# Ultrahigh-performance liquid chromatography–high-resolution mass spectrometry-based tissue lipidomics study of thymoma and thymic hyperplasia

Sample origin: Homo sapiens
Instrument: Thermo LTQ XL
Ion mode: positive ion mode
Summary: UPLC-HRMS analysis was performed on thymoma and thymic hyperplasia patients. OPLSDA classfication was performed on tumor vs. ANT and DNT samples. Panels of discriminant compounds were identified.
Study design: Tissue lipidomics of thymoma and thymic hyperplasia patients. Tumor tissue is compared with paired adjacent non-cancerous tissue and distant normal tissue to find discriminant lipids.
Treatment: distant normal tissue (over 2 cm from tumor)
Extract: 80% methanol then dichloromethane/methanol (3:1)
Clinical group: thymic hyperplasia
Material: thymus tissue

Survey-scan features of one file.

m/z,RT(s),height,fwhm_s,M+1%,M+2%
121.122,5,8.4e4,10,-,-
102.127,6,5.7e5,4,-,-
102.127,11,6.3e5,17,-,-
177.034,11,1.3e5,21,-,-
102.127,20,6.2e5,3,-,-
102.127,22,6.1e5,7,-,-
121.122,25,1.3e5,14,-,-
384.348,26,2.8e6,6,25,2
338.342,26,1.8e5,5,13,-
118.086,27,2.4e5,13,-,-
132.102,27,1.8e5,9,-,-
116.070,27,1.8e5,4,-,-
725.402,27,1.4e5,4,85,-
406.330,28,1.9e6,4,19,-
162.113,28,1.6e6,3,13,-
132.077,29,2.5e6,4,2,-
116.070,29,1.3e6,3,-,-
114.066,29,7.9e5,5,-,-
258.111,29,2.7e5,8,-,-
229.155,29,2.2e5,6,-,-
104.103,29,1.4e5,6,-,-
218.139,29,1.4e5,5,-,-
204.123,30,3.2e6,7,8,-
118.086,30,2.4e6,9,-,-
105.110,30,1.7e6,3,-,-
344.228,30,9.4e4,6,-,-
104.107,31,3.6e7,4,5,-
105.110,31,1.7e6,4,1,-
140.068,31,1.0e6,3,-,-
158.964,31,1.0e6,3,-,-
136.048,31,8.1e5,3,-,-
159.028,31,7.4e5,5,-,-
137.046,31,6.4e5,7,2,-
305.158,31,4.5e5,4,4,-
148.935,31,3.1e5,5,-,-
349.183,31,2.8e5,4,8,-
137.071,31,2.8e5,7,-,-
138.906,31,2.2e5,4,-,-
261.131,31,2.1e5,5,-,-
393.209,31,1.6e5,4,-,-
126.022,31,1.5e5,6,-,-
206.894,31,1.2e5,4,-,-
218.920,31,1.0e5,5,-,-
181.097,31,8.6e4,6,-,-
118.086,32,2.4e6,6,3,1
116.070,32,1.3e6,7,3,-
216.923,32,5.8e5,5,-,-
226.952,32,4.5e5,5,-,-
156.042,32,4.1e5,4,-,-
184.095,32,4.0e5,4,-,-
154.059,32,3.7e5,5,-,-
150.058,32,2.9e5,8,-,-
175.002,32,2.2e5,5,-,-
152.022,32,2.1e5,4,-,-
176.066,32,1.8e5,4,-,-
280.092,32,1.6e5,4,-,-
203.150,32,1.4e5,4,-,-
217.105,32,8.4e4,5,-,-
132.102,32,4.2e6,9,5,-
166.086,32,1.2e6,10,4,-
218.212,32,4.8e5,6,4,-
147.076,32,3.1e5,10,-,-
182.081,32,2.4e5,9,-,-
242.926,32,1.7e5,4,-,-
121.974,32,1.5e5,8,-,-
232.897,32,1.4e5,5,-,-
205.097,32,1.4e5,8,-,-
174.938,32,1.3e5,4,-,-
365.157,32,1.2e5,4,9,-
123.055,32,1.0e5,6,-,-
146.117,32,8.8e4,7,-,-
409.163,33,1.2e6,4,10,-
490.279,33,4.4e5,4,17,-
106.950,33,3.9e5,6,-,-
120.065,33,1.8e5,10,-,-
135.003,33,1.4e5,5,-,-
250.178,33,9.9e4,4,-,-
104.107,34,2.8e7,6,5,-
425.137,34,4.1e6,5,18,2
479.360,34,1.9e6,4,14,-
246.243,34,6.2e5,6,7,-
811.307,34,1.4e5,4,45,-
290.269,34,1.4e5,11,-,-
437.194,35,2.0e6,8,13,1
518.312,35,1.9e6,6,17,2
839.343,35,1.3e6,5,29,8
296.257,35,6.2e5,5,5,-
398.242,35,5.1e5,5,9,-
453.168,36,7.6e6,9,24,3
404.208,36,2.6e6,8,15,1
414.216,36,7.2e5,5,-,-
340.283,36,6.4e5,6,8,-
387.180,36,2.6e5,6,12,-
773.491,36,9.4e4,6,49,-
356.256,36,9.3e4,4,-,-
682.427,36,8.8e4,6,47,-
393.287,37,3.8e6,8,17,1
867.375,37,2.0e6,6,33,7
384.308,37,1.8e5,7,18,-
432.239,38,9.2e6,8,25,2
318.301,38,8.8e6,8,18,1
415.212,38,1.9e6,7,18,2
362.327,38,1.3e6,7,11,1
421.318,38,5.5e5,5,10,-
649.526,38,4.6e5,6,28,6
710.460,38,4.3e5,6,28,9
274.275,39,4.3e7,8,18,1
688.479,39,5.2e5,5,32,6
148.060,39,3.1e5,15,-,-
460.270,39,1.3e6,10,16,2
147.113,39,3.7e5,22,-,-
286.311,39,8.6e4,7,-,-
230.248,40,9.7e5,8,8,-
274.283,40,2.9e5,8,16,-
288.290,40,2.3e5,8,11,-
644.450,40,8.9e4,6,36,-
104.107,41,2.3e6,4,-,-
132.102,41,7.8e5,5,-,-
274.281,41,3.1e5,9,15,-
272.260,43,5.3e5,6,7,-
175.119,43,1.9e5,25,-,-
280.248,43,1.8e5,5,10,-
324.275,43,1.2e5,5,7,-
290.284,43,1.2e5,6,14,-
390.358,43,1.2e5,5,12,-
302.306,44,3.6e6,6,18,1
346.332,44,1.2e6,6,13,-
616.177,45,4.5e5,6,22,4
318.241,45,9.5e4,6,16,-
296.259,46,6.5e5,6,15,-
279.160,46,3.5e5,7,12,-
532.384,46,2.3e5,5,17,-
280.264,46,2.3e5,8,11,-
156.077,46,1.9e5,29,-,-
576.410,46,9.0e4,5,27,-
334.214,46,8.6e4,5,14,-
444.333,47,8.1e5,6,15,2
488.358,47,4.9e5,5,15,-
810.558,47,2.5e5,5,34,8
854.583,47,1.4e5,5,41,10
316.321,47,1.3e5,5,12,-
341.316,47,1.1e5,6,13,-
400.307,48,9.7e5,5,13,1
678.480,48,8.2e5,5,24,3
722.507,48,7.1e5,5,28,4
766.532,48,4.5e5,5,27,5
368.425,48,2.4e5,5,15,-
678.213,48,1.3e5,12,28,8
172.116,48,9.3e4,5,-,-
634.454,48,8.4e5,5,23,3
590.427,48,7.0e5,5,19,3
356.280,48,5.6e5,5,12,-
424.342,48,3.8e5,5,11,-
112.087,48,2.4e5,20,-,-
343.332,48,1.8e5,7,11,-
546.400,49,5.1e5,5,15,3
298.275,49,3.9e5,7,12,-
308.280,49,3.9e5,5,11,-
544.339,49,1.5e5,5,16,-
502.292,49,1.0e5,6,18,-
330.337,50,2.3e6,6,20,1
520.340,50,1.3e6,6,20,2
374.363,50,6.4e5,5,18,-
300.290,50,4.4e5,6,17,-
502.374,50,3.2e5,5,14,4
298.347,50,1.8e5,5,14,-
102.127,51,4.3e5,8,-,-
400.379,51,3.3e5,5,16,-
478.293,51,1.4e5,5,18,-
458.348,51,1.2e5,5,19,-
356.353,52,1.4e6,6,19,1
548.301,52,1.9e5,6,22,-
502.316,52,1.3e5,5,18,6
400.343,53,6.6e5,6,15,-
422.303,53,1.7e5,12,-,-
426.359,54,6.2e5,6,17,1
242.285,54,4.3e5,7,12,-
336.326,54,1.3e5,6,17,-
399.395,54,8.5e4,6,18,-
352.322,55,6.7e5,7,21,1
429.406,55,6.7e5,11,17,-
260.238,55,3.5e5,7,11,-
397.379,55,1.7e5,6,9,-
278.248,55,1.0e5,6,9,-
352.308,55,8.7e4,7,14,-
496.340,56,2.9e6,7,25,2
384.348,56,1.9e6,38,24,-
522.356,56,7.3e5,6,20,-
121.122,57,1.8e5,16,4,-
336.311,57,1.0e5,6,10,-
463.378,58,2.1e5,6,15,-
480.308,58,1.0e5,7,13,-
326.379,59,7.5e5,7,21,1
402.394,59,1.3e5,7,15,-
312.363,59,9.4e4,6,11,-
480.345,60,1.6e5,7,11,-
280.264,60,1.8e6,8,20,1
358.369,60,1.2e6,7,23,1
559.520,60,8.5e5,7,34,3
297.291,60,2.7e5,8,13,-
121.122,60,1.8e5,5,4,-
438.298,62,3.5e5,8,12,-
172.116,62,1.4e5,7,6,-
354.337,63,3.3e5,8,13,-
428.374,63,3.0e5,7,13,-
102.127,64,4.1e5,11,-,-
237.092,64,1.3e5,21,-,-
177.034,64,1.0e5,21,-,-
270.316,66,3.6e5,8,15,-
256.264,67,4.1e5,6,10,-
561.536,67,2.6e5,5,22,13
537.536,68,6.5e5,5,30,2
524.372,69,1.4e6,9,24,2
585.533,70,1.2e5,7,32,-
338.342,70,1.0e5,36,17,-
304.262,71,4.3e5,9,14,-
260.238,71,1.3e5,7,11,-
563.552,72,6.2e6,9,41,7
282.280,72,5.1e6,11,20,1
189.103,72,2.2e5,8,6,-
619.613,72,1.0e5,10,36,-
344.262,73,1.8e6,7,18,3
482.325,73,8.2e5,8,16,1
299.306,73,7.2e5,11,18,1
406.330,74,6.4e5,15,18,1
284.295,74,2.7e5,7,12,-
102.127,79,3.7e5,5,-,-
558.437,80,4.7e5,8,31,2
466.330,82,3.6e5,8,18,2
409.331,83,9.0e4,5,11,-
298.311,84,2.9e5,7,18,1
102.127,85,4.4e5,8,-,-
102.127,88,4.5e5,3,-,-
429.406,90,3.7e5,16,22,-
102.127,91,4.6e5,5,-,-
132.102,91,1.3e5,20,-,-
118.086,91,1.2e5,34,-,-
102.127,93,4.1e5,4,-,-
565.567,94,9.4e4,6,23,-
567.583,95,2.6e5,5,27,3
284.295,96,4.5e5,8,17,1
593.599,97,6.6e5,6,40,4
406.330,97,3.4e5,9,17,1
189.102,97,1.2e5,17,6,-
310.311,98,9.8e5,13,21,1
619.615,98,7.1e5,7,40,4
327.337,98,1.4e5,8,15,-
591.583,98,1.2e5,9,24,-
391.285,99,2.9e5,19,17,2
121.122,99,1.1e5,20,-,-
167.013,100,1.2e5,25,-,-
336.326,104,1.5e5,8,14,-
372.294,108,3.6e5,10,18,2
312.327,108,2.1e5,8,17,-
167.013,114,1.3e5,11,-,-
102.127,116,4.8e5,20,-,-
102.128,122,4.9e5,4,-,-
118.086,122,1.2e5,19,-,-
102.127,126,5.3e5,10,-,-
186.044,126,1.1e5,286,-,-
102.127,128,4.9e5,4,-,-
102.127,133,5.7e5,4,-,-
177.034,133,1.4e5,86,-,-
167.013,133,1.4e5,23,-,-
132.102,133,1.2e5,11,-,-
174.160,133,9.0e4,86,-,-
102.127,136,5.4e5,14,-,-
326.342,136,2.1e5,10,18,1
102.127,138,5.3e5,7,-,-
167.013,141,1.3e5,5,-,-
118.086,143,1.1e5,22,-,-
429.406,149,6.5e5,44,25,1
102.127,149,5.2e5,7,-,-
167.013,150,1.3e5,7,-,-
675.678,156,3.7e6,9,49,11
338.342,156,2.3e6,10,24,2
406.329,156,1.6e5,23,14,-
649.661,156,1.3e5,7,30,5
355.369,157,2.8e5,8,18,1
121.122,158,9.9e4,8,-,-
102.127,159,3.8e5,6,-,-
132.102,161,1.0e5,7,-,-
102.127,163,4.3e5,4,-,-
118.086,166,9.7e4,5,-,-
102.127,168,4.6e5,7,-,-
132.102,171,1.0e5,11,-,-
167.013,173,1.3e5,17,3,-
118.086,174,9.7e4,11,-,-
102.127,176,4.9e5,4,-,-
102.127,178,5.0e5,5,-,-
121.122,179,9.3e4,6,-,-
340.358,179,9.2e4,9,16,-
102.127,183,5.2e5,5,-,-
167.013,184,1.2e5,22,-,-
102.127,185,5.2e5,3,-,-
102.127,188,5.7e5,4,-,-
118.086,188,1.1e5,25,-,-
102.127,192,5.6e5,8,-,-
102.127,197,5.4e5,5,-,-
102.127,199,5.4e5,5,-,-
167.013,201,1.2e5,21,-,-
132.102,205,9.6e4,20,-,-
102.127,207,5.6e5,9,-,-
121.122,210,9.2e4,5,-,-
132.102,211,9.5e4,8,-,-
102.127,212,5.7e5,9,-,-
177.034,213,1.3e5,24,-,-
118.086,214,9.9e4,9,-,-
102.127,219,5.5e5,14,-,-
698.500,219,1.2e5,8,27,4
132.102,219,1.0e5,17,-,-
670.468,219,8.5e4,9,25,5
167.013,220,1.1e5,46,-,-
118.086,222,1.0e5,10,-,-
177.034,223,1.2e5,56,-,-
429.375,229,2.8e5,9,20,2
102.127,232,5.4e5,8,-,-
102.127,235,5.6e5,4,-,-
118.086,235,1.0e5,14,-,-
476.410,236,7.1e5,10,31,2
431.353,236,6.5e5,9,27,2
121.122,240,1.1e5,19,-,-
599.458,241,1.5e5,9,31,5
102.127,244,5.6e5,10,-,-
512.504,249,4.1e5,10,32,2
118.086,249,9.7e4,8,-,-
132.102,249,9.3e4,18,-,-
102.127,251,5.9e5,13,-,-
121.122,255,1.4e5,16,-,-
462.147,255,1.1e5,11,16,9
118.086,259,9.8e4,7,-,-
102.127,260,6.2e5,11,6,-
174.160,262,1.0e5,225,-,-
118.086,266,9.6e4,6,-,-
121.122,268,1.4e5,18,-,-
102.127,269,6.1e5,7,-,-
102.127,272,6.0e5,5,-,-
780.556,272,2.8e5,15,30,-
430.409,276,3.7e5,120,-,-
675.546,278,1.4e6,10,42,5
118.086,279,1.0e5,16,-,-
102.127,281,5.3e5,4,-,-
121.122,281,1.5e5,12,-,-
703.567,286,2.4e5,8,-,-
102.127,290,5.5e5,5,-,-
102.127,293,5.7e5,5,-,-
121.122,293,1.5e5,10,-,-
102.127,301,6.1e5,4,-,-
1153.722,301,1.0e5,5,50,16
701.562,303,3.0e6,8,44,8
830.572,303,4.6e5,24,41,6
730.541,304,2.2e6,10,45,7
384.348,306,2.7e6,117,26,2
237.092,306,2.4e5,207,4,-
177.034,306,1.7e5,68,3,-
250.956,306,9.0e4,9,-,-
406.330,307,6.4e5,10,19,1
338.342,307,4.1e5,13,18,1
189.102,307,2.2e5,10,7,-
121.122,307,1.9e5,12,-,-
311.014,307,1.6e5,12,4,-
369.352,307,9.2e4,6,14,-
167.013,307,8.8e4,100,-,-
416.365,309,2.9e5,9,19,3
431.352,309,1.4e5,7,16,3
806.572,311,7.9e6,11,50,14
102.127,313,7.0e5,14,-,-
429.374,313,2.4e5,15,23,2
832.585,314,1.7e5,8,34,10
102.127,316,6.7e5,4,-,-
780.557,317,1.6e6,11,47,7
876.562,318,5.3e5,8,35,6
102.127,319,6.3e5,7,-,-
689.561,320,3.2e6,10,42,7
629.468,322,1.9e5,8,26,5
118.086,322,1.1e5,74,-,-
102.127,323,7.1e5,7,6,-
902.578,323,4.6e5,10,35,7
102.127,325,7.0e5,4,6,-
121.122,325,1.9e5,12,-,-
782.572,327,9.9e6,12,49,13
102.127,328,6.7e5,6,-,-
756.557,329,3.5e6,37,46,9
121.122,329,1.9e5,15,-,-
764.524,332,2.5e5,9,34,7
852.560,332,1.9e5,9,32,9
768.554,333,9.8e4,8,37,-
540.535,335,1.5e5,8,22,4
429.406,338,1.5e6,51,26,-
878.578,338,8.6e5,10,40,6
102.127,338,5.9e5,4,-,-
719.571,339,4.1e5,10,33,3
536.166,339,3.3e5,11,28,15
102.127,342,5.2e5,4,-,-
760.515,344,6.7e5,12,39,6
102.127,344,5.4e5,6,-,-
430.381,346,4.0e5,9,18,2
445.368,346,2.8e5,9,19,2
429.374,346,2.6e5,8,-,-
121.122,347,1.9e5,8,-,-
